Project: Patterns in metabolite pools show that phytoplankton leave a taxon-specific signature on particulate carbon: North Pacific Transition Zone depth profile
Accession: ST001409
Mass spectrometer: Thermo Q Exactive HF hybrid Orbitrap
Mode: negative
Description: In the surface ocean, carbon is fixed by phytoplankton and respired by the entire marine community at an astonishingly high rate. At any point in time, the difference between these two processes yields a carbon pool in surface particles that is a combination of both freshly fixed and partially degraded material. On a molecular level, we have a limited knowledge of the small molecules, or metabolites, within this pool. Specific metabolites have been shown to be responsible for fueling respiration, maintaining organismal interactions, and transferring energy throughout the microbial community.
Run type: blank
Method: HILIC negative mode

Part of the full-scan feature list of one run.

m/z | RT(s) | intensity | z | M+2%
158.008 | 1304 | 9.3e4 | - | -
213.073 | 1304 | 8.9e4 | - | -
252.893 | 1305 | 1.5e5 | - | -
61.017 | 1307 | 4.6e5 | - | -
322.863 | 1308 | 1.2e5 | - | -
61.009 | 1309 | 1.9e5 | - | -
129.055 | 1309 | 1.7e5 | - | -
118.941 | 1309 | 1.3e5 | - | -
227.539 | 1312 | 2.3e5 | - | -
255.901 | 1313 | 2.8e5 | - | -
61.037 | 1313 | 1.7e5 | - | -
394.852 | 1314 | 2.1e5 | - | -
228.932 | 1315 | 3.6e5 | - | -
328.880 | 1315 | 3.4e5 | - | -
60.978 | 1316 | 2.1e5 | - | -
288.887 | 1317 | 3.2e5 | - | -
